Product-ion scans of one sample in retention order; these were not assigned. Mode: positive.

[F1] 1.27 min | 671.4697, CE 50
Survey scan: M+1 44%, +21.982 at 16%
380.3369 (999), 87.0327 (919), 317.8528 (918), 197.1281 (897)

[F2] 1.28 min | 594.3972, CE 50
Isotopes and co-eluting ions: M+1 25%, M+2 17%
228.4342 (999), 228.3880 (678), 171.1619 (293), 228.3251 (281), 219.3781 (232), 228.6429 (226), 228.4973 (216), 400.0803 (215), 70.9681 (214)

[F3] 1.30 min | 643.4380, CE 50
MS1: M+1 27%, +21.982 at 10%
228.4231 (999), 70.0652 (145), 246.5320 (81), 481.2342 (70), 215.7426 (66), 170.1525 (66), 116.1693 (63)

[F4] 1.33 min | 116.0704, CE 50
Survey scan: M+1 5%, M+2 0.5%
70.0650 (999), 116.0705 (211)

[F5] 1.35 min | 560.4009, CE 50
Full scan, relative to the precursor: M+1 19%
362.3651 (999), 76.8900 (893), 185.0999 (877), 120.9692 (866)

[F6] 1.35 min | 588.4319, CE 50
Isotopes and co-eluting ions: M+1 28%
228.4320 (999), 228.3801 (503), 228.3883 (366), 407.9024 (270), 343.3416 (263), 123.3371 (260), 83.4408 (250), 114.9063 (247), 85.1882 (226), 208.6054 (217)

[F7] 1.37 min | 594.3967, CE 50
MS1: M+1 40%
228.4287 (999), 228.3967 (385), 131.9485 (98), 80.6670 (89), 369.0293 (85), 133.3665 (84), 141.3807 (80)

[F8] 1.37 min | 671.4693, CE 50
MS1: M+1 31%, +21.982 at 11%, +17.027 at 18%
228.4176 (999), 228.3913 (85), 159.8048 (64), 436.0213 (64), 201.4744 (63)

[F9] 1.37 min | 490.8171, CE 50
70.0648 (999), 332.8095 (432), 314.7991 (203), 304.8138 (179), 422.8010 (179), 224.8022 (177), 89.9804 (158), 255.8321 (156)

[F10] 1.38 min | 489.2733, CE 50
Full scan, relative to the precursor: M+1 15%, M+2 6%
70.0652 (999), 117.9263 (565), 54.9701 (490), 110.8478 (455)

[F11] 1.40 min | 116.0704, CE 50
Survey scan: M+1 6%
70.0650 (999), 116.0705 (214)

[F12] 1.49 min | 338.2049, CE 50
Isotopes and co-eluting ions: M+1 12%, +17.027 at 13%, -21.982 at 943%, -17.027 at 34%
239.1367 (999), 338.2019 (504), 140.0680 (497), 130.8697 (403), 219.7560 (387)

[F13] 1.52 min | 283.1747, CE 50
89.0598 (999), 123.0917 (674), 124.0950 (636), 70.0653 (633), 186.1495 (619), 140.1438 (535), 138.0911 (319), 265.9532 (254)

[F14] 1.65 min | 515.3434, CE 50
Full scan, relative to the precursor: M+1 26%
86.0963 (999), 70.0651 (639), 72.0805 (300), 98.0960 (287), 257.1875 (280), 112.1124 (262)

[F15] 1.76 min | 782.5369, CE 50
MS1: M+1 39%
183.1490 (999), 86.0963 (854), 211.1450 (756), 231.1700 (132)

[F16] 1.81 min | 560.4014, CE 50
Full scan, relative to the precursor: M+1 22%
228.4058 (999), 228.4365 (489), 70.0648 (366)

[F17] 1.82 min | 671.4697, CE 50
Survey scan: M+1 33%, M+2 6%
86.0964 (999), 169.1333 (682), 72.0804 (375), 183.1499 (308), 150.9049 (288), 324.1469 (279), 205.1939 (268)

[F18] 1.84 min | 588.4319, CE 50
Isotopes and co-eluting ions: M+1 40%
86.0962 (999), 70.0652 (997), 510.4037 (453), 420.0549 (436), 207.9911 (398), 117.9293 (396)

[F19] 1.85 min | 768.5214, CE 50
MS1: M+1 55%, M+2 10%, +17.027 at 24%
229.1546 (999), 183.1491 (840), 86.0966 (826), 211.1451 (568), 169.1336 (499), 197.1276 (321), 231.1710 (316)

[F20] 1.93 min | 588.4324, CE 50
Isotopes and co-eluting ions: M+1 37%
86.0964 (999), 113.1292 (604), 70.0651 (529), 197.1307 (505)

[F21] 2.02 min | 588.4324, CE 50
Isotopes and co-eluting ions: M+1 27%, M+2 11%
70.0650 (999), 236.8100 (562), 199.1819 (534), 325.0612 (489), 86.0961 (468)

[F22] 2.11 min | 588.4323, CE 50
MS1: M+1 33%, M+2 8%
228.4045 (999), 228.4369 (575), 86.0967 (184), 81.8801 (88), 310.2115 (74)

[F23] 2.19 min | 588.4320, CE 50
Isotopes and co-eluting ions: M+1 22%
228.4175 (999), 228.3913 (82), 86.0962 (55), 115.7856 (48), 257.6306 (48), 102.2559 (45), 207.1123 (44), 155.4227 (41), 147.3507 (41)

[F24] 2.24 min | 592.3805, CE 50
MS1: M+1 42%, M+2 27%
228.4291 (999), 228.4044 (593), 353.2584 (569), 418.7717 (560), 70.3076 (469), 84.7974 (459), 112.5637 (434), 188.0144 (402)

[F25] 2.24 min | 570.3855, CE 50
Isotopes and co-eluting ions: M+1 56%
70.0652 (999), 86.0964 (914), 72.0808 (441), 80.9914 (327)

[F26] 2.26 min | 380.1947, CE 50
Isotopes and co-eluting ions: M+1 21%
136.0758 (999), 72.0807 (853), 86.0970 (739), 84.9350 (651)

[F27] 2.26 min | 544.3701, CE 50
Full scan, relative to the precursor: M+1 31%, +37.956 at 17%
70.0650 (999), 431.9283 (223), 108.8714 (220), 276.8382 (214)

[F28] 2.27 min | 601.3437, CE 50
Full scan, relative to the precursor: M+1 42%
86.0965 (999), 72.0809 (776), 70.0649 (209), 231.1713 (139)

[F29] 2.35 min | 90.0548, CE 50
44.0494 (999)

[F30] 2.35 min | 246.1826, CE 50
86.0963 (999), 87.0996 (713), 69.0698 (33)

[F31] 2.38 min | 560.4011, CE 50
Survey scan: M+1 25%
228.4067 (999), 228.4363 (822), 70.0650 (633), 79.7432 (460), 188.2511 (445), 65.1159 (412)

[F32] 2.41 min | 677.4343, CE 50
251.1514 (999), 153.9706 (804), 95.0493 (792), 609.3962 (702)

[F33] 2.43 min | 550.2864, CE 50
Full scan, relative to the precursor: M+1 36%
228.4174 (999), 86.0966 (360), 99.2926 (128), 67.2735 (121), 59.4253 (116), 114.5058 (113)

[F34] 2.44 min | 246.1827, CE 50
86.0963 (999), 87.0996 (663)

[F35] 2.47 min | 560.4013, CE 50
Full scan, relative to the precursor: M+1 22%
70.0651 (999), 101.1238 (703), 482.6954 (691), 512.3724 (666)

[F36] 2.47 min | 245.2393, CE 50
86.0963 (999)

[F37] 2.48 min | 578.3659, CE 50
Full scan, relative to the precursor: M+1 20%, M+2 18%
72.9865 (999), 175.0814 (886), 77.1001 (838), 75.9311 (782)

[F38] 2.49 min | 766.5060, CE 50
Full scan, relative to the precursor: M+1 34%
228.4055 (999), 228.4535 (453), 228.3542 (274), 228.5026 (226), 228.3046 (147), 131.4897 (132)

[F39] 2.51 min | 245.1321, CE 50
86.0963 (999), 69.0697 (33)

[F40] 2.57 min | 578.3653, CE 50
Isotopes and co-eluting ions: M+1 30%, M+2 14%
228.4063 (999), 444.1771 (198), 70.0650 (181), 488.3409 (180)

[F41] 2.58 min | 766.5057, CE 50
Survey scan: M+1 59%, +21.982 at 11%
228.4242 (999), 431.1596 (156), 121.8669 (124)

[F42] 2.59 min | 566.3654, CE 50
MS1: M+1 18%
228.4196 (999), 228.3707 (242), 228.4716 (193), 205.5718 (151), 188.2815 (145), 92.7071 (136), 257.5320 (135), 162.2056 (133), 66.7984 (130)

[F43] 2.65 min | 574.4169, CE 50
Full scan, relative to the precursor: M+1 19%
228.4265 (999), 86.0965 (574), 228.4005 (491), 76.8852 (411), 416.0374 (380), 98.5515 (379), 127.2756 (322), 71.8147 (319), 157.6347 (317)

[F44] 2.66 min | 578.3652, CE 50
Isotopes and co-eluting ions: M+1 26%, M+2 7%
228.4178 (999), 70.0652 (62), 110.0719 (40), 113.6277 (39), 70.2921 (38), 127.6868 (36), 85.4532 (35)

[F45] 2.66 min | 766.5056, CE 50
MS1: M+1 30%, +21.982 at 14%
228.4238 (999), 326.2069 (381), 119.6248 (249), 130.5877 (246)

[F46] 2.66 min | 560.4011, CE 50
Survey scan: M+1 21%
70.0650 (999), 72.0808 (564), 327.3539 (343), 226.1375 (334), 213.8676 (311), 292.3004 (310)

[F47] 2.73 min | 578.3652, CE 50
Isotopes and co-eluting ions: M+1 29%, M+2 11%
228.4314 (999), 228.3986 (555), 137.4138 (132), 334.6431 (125), 162.8940 (118), 377.9065 (115)

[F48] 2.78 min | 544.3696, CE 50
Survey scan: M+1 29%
228.4308 (999), 70.0651 (967), 228.3988 (462), 406.5165 (298), 71.8101 (251), 211.5910 (239), 94.8450 (228), 83.4816 (212), 175.1634 (210)

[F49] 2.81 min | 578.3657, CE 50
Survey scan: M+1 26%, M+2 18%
86.0966 (999), 70.0650 (994), 320.8315 (675), 232.9960 (599)

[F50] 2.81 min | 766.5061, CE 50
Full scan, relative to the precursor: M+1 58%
228.4238 (999), 720.9626 (187), 85.3578 (170), 106.5266 (150), 133.9137 (149)

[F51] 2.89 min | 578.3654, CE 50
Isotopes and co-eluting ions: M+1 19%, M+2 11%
70.0653 (999), 86.0964 (664), 530.1057 (599), 161.1015 (543)

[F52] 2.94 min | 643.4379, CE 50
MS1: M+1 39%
228.4284 (999), 70.0651 (568), 228.3976 (252), 253.0275 (190), 265.4167 (177), 161.4459 (147), 180.6731 (146), 99.8898 (124)

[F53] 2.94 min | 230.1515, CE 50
70.0650 (999), 71.0683 (527), 86.0964 (33)

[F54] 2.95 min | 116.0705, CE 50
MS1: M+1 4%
70.0650 (999), 116.0705 (218)

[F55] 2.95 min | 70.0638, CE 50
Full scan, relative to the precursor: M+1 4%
70.0650 (999), 43.0542 (13), 68.0493 (10)

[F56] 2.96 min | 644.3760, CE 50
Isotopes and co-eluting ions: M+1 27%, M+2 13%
70.0651 (999), 110.0714 (820), 251.1521 (642), 449.0335 (526)

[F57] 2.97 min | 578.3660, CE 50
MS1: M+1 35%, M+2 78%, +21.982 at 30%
70.0651 (999), 177.9880 (410), 274.8097 (378), 290.3261 (331)

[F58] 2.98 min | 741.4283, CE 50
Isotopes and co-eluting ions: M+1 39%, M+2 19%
228.4284 (999), 228.4057 (760), 110.0714 (685), 332.7067 (613), 142.4568 (608), 83.4010 (563), 121.4800 (561), 167.5661 (559)

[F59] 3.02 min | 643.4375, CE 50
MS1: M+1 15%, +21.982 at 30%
228.4172 (999), 70.0649 (231), 611.4423 (102), 228.4427 (87), 69.7969 (87), 93.0076 (84)

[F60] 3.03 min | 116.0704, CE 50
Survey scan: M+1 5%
70.0650 (999), 116.0704 (192)

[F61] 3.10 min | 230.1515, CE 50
70.0650 (999), 71.0683 (516)

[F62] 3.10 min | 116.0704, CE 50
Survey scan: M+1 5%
70.0650 (999), 116.0705 (210)

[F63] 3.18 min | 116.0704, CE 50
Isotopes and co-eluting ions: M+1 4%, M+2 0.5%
70.0650 (999), 116.0705 (207)

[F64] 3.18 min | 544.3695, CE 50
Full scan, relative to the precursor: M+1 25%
70.0650 (999), 72.0806 (192), 229.1537 (188), 119.9140 (115)

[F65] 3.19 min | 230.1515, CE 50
70.0650 (999), 71.0683 (527), 86.0963 (33)

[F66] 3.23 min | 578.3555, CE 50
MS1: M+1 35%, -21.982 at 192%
228.4095 (999), 70.0649 (341), 228.4572 (289)

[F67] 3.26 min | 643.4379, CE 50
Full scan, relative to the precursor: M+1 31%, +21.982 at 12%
86.0966 (999), 70.0653 (769), 309.3794 (603), 216.9911 (539)

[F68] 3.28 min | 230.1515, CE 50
70.0650 (999), 71.0683 (498), 86.0962 (33)

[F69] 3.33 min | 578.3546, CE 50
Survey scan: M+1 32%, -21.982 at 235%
228.4171 (999), 70.0652 (146), 316.8159 (70), 230.5546 (69), 209.2642 (61), 118.3377 (60), 215.5161 (59)

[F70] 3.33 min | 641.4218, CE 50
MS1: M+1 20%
70.0652 (999), 447.0532 (282), 358.0649 (265), 227.8076 (247)

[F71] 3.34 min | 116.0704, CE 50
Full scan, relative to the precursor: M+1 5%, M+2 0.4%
70.0650 (999), 116.0704 (204)

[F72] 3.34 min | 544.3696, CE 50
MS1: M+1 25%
70.0649 (999), 229.1551 (298), 72.0807 (150), 86.0965 (123)

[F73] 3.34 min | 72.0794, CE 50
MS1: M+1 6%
55.0541 (999), 72.0807 (987), 57.0572 (137)

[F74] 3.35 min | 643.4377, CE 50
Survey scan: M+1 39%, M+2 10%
70.0649 (999), 86.0964 (882), 72.0807 (638), 116.0708 (568), 185.1667 (380), 186.7952 (376), 407.7477 (343)

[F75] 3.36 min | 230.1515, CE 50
70.0650 (999), 71.0683 (507), 86.0964 (48)

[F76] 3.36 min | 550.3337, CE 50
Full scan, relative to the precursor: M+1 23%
228.4183 (999), 228.3675 (257), 123.9692 (173), 443.4916 (171), 144.3050 (157), 65.7645 (145), 93.8638 (141), 228.4690 (141), 61.2890 (136)

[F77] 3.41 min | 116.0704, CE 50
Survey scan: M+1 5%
70.0650 (999), 116.0705 (195)

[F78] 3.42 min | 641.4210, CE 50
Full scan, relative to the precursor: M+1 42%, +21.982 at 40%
228.3973 (999), 228.4461 (896), 70.0652 (782), 255.4127 (256), 91.7550 (212), 88.6281 (211)

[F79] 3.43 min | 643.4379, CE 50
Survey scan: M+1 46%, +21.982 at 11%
116.0706 (999), 86.0964 (821), 70.0651 (739), 185.1656 (385), 638.9072 (327), 363.1196 (316), 371.1469 (299)

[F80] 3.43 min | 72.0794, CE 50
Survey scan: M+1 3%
55.0541 (999), 72.0807 (888), 57.0572 (139)

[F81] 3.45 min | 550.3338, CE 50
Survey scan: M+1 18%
228.4048 (999), 228.4370 (476), 521.3531 (94), 94.7657 (77)

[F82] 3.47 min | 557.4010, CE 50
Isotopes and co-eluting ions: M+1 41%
70.0651 (999), 86.0961 (894), 72.0806 (742), 531.4002 (683), 208.2554 (665), 99.0929 (623)

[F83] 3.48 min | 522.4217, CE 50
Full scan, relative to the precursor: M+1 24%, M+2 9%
104.1069 (999), 60.0806 (54)

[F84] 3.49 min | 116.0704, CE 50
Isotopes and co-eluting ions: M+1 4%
70.0650 (999), 116.0704 (208)

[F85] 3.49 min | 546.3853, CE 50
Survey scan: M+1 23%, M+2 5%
269.1388 (999), 189.0803 (984), 70.0652 (978), 320.7216 (858), 72.0808 (858), 90.0155 (854), 295.0018 (838), 113.9791 (828)

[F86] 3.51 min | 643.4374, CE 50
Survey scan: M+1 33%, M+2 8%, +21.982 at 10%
70.0651 (999), 72.0807 (998), 86.0962 (959), 116.0704 (516), 414.3210 (449), 115.0355 (426)

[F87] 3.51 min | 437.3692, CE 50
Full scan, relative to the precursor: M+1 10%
228.4178 (999), 104.1070 (312), 120.7942 (142), 226.4689 (137), 87.3179 (124), 129.9968 (116)

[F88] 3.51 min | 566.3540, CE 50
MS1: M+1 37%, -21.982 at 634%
228.4067 (999), 228.4387 (295), 104.1071 (213), 211.3764 (102), 159.7024 (94), 235.3295 (94), 199.7217 (90), 76.3604 (83)

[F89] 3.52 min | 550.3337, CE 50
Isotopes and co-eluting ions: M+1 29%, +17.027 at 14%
228.4177 (999), 468.6856 (140), 143.8626 (134), 449.4004 (134)

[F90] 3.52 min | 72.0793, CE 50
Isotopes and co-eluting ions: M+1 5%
55.0541 (999), 72.0806 (844), 57.0572 (155)

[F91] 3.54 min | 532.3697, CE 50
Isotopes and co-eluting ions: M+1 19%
228.4041 (999), 228.4460 (358), 228.3477 (252), 92.7483 (241), 228.4994 (222), 320.2318 (220), 102.8623 (218), 169.7854 (216), 110.2939 (202), 164.2252 (200)

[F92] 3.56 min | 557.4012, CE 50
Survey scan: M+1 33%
228.4303 (999), 228.3981 (545), 86.0959 (231), 70.0651 (194), 198.4557 (154), 201.3715 (141), 283.7147 (137), 93.7898 (129)

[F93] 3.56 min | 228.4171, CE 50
70.0650 (999), 86.0963 (30)

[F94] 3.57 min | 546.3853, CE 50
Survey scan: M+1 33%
228.4285 (999), 228.3961 (335), 72.0806 (121), 70.0648 (84), 83.9480 (80), 74.4801 (80), 81.2143 (76)

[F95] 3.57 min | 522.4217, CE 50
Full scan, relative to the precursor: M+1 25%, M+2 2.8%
104.1069 (999), 60.0807 (67)

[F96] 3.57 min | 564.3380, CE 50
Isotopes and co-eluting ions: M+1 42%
228.4055 (999), 70.0651 (677), 228.4356 (428), 478.9277 (277), 203.4941 (255), 298.0780 (254), 72.6382 (247), 91.7519 (234), 76.6479 (212)

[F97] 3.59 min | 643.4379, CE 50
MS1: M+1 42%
72.0809 (999), 86.0965 (531), 116.0705 (507), 70.0650 (441)

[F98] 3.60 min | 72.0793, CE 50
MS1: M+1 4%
55.0541 (999), 72.0807 (837), 57.0572 (146)

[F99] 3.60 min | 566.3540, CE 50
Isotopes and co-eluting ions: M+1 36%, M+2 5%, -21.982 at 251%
120.0809 (999), 432.9144 (963), 454.4758 (890), 114.8636 (829)

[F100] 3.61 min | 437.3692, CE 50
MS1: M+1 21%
228.4174 (999), 93.4835 (131), 185.6785 (118), 253.2210 (117), 366.0920 (117), 53.7530 (102)

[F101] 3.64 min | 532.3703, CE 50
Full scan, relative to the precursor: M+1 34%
86.0965 (999), 451.2378 (741), 184.8039 (611)

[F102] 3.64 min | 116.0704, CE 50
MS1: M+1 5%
70.0650 (999), 116.0704 (196)

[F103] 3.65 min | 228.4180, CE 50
70.0650 (999)

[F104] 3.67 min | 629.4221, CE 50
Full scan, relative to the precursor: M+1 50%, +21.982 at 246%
228.4208 (999), 228.3760 (264), 228.4736 (160), 489.5711 (143), 228.3236 (130), 70.0651 (128), 143.5529 (121), 96.7468 (120), 76.3019 (112)

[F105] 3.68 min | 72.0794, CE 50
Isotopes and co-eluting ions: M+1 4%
55.0541 (999), 72.0806 (822), 57.0572 (147)

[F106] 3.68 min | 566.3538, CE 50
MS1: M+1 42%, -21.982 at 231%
228.4177 (999), 147.4426 (141), 97.9436 (117)

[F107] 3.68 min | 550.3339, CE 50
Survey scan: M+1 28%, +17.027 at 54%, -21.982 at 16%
228.4174 (999), 345.4341 (168), 170.6692 (162), 435.8983 (142), 143.6867 (128)

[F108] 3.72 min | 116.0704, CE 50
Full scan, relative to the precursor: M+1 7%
70.0650 (999), 116.0705 (209)

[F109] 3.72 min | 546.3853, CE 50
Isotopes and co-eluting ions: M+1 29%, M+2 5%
72.0806 (999), 329.6685 (565), 91.8850 (496), 359.3828 (476)

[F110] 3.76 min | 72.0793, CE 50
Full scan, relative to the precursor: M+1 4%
55.0541 (999), 72.0806 (853), 57.0572 (141)

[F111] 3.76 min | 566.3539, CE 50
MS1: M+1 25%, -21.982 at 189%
228.4255 (999), 122.2437 (363), 91.7492 (333), 81.3750 (315), 76.0202 (284), 108.0540 (282)

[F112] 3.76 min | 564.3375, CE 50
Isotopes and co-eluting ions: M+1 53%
228.4173 (999), 70.0651 (182), 86.4194 (114), 143.7933 (111), 72.0804 (102), 160.5417 (99), 144.7635 (94), 140.7433 (93), 126.0591 (89)

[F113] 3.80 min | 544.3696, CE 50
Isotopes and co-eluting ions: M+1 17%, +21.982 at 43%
70.0650 (999), 72.0805 (319), 418.4680 (233), 123.1378 (207)

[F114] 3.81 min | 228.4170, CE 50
70.0650 (999), 211.1440 (35)

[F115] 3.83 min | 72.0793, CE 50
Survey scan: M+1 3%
55.0541 (999), 72.0806 (850), 57.0572 (158)

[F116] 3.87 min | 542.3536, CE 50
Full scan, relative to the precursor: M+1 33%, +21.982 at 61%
228.4222 (999), 64.7294 (379), 191.1773 (355), 235.9559 (325)

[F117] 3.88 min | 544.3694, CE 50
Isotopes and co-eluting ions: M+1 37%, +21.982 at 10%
70.0651 (999), 86.0965 (413), 88.9629 (267), 74.0444 (227)

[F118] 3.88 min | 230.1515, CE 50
70.0650 (999), 71.0683 (509), 86.0963 (48)

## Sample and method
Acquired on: Thermo Orbitrap Exploris 240
Sample: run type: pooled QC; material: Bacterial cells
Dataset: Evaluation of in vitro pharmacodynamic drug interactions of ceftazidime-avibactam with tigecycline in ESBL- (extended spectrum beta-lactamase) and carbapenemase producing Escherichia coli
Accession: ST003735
